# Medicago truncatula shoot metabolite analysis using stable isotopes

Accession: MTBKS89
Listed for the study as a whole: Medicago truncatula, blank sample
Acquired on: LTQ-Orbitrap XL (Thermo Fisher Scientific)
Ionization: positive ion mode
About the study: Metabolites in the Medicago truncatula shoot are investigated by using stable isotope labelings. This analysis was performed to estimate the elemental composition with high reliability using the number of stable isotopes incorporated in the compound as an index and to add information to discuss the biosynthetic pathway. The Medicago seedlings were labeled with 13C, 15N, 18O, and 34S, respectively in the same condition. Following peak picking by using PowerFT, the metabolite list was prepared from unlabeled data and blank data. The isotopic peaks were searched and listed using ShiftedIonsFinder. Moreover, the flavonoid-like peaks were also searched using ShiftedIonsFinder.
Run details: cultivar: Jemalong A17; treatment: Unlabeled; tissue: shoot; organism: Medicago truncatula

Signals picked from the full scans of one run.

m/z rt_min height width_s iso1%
530.245 22.95 4.6e5 8 21
305.150 22.95 3.4e5 10 17
552.209 22.95 3.0e5 10 30
405.130 22.95 2.5e5 8 -
517.172 22.95 1.8e5 10 -
346.187 22.95 1.5e5 8 -
350.208 22.95 1.1e5 10 -
609.146 22.98 3.2e5 8 26
783.304 22.98 2.0e5 13 36
452.214 23.02 1.8e5 11 -
478.266 23.02 1.4e5 11 -
383.182 23.02 1.4e5 9 -
1063.690 23.02 1.0e5 9 124
492.245 23.06 3.3e5 16 30
544.230 23.06 2.3e5 11 33
665.283 23.06 1.4e5 11 33
1063.940 23.06 1.3e5 11 35
520.276 23.06 1.0e5 16 24
497.200 23.06 1.0e5 15 26
550.323 23.09 6.2e5 9 30
527.247 23.09 5.3e5 9 26
272.110 23.09 2.0e5 9 -
359.132 23.09 1.9e5 11 15
373.223 23.09 1.1e5 7 -
366.177 23.13 6.0e5 9 15
354.177 23.13 5.7e5 11 15
371.132 23.13 1.9e5 9 -
127.112 23.13 1.1e5 13 -
208.565 23.13 1.0e5 9 -
712.303 23.13 9.8e4 11 -
145.123 23.17 3.7e5 11 -
1124.551 23.17 1.9e5 9 52
1089.514 23.17 1.0e5 9 64
415.158 23.20 4.3e5 11 17
236.579 23.20 1.3e5 9 -
521.333 23.20 1.2e5 9 -
530.214 23.20 1.0e5 11 -
989.497 23.24 1.9e5 15 53
181.123 23.24 1.4e5 12 -
306.192 23.28 2.0e5 25 15
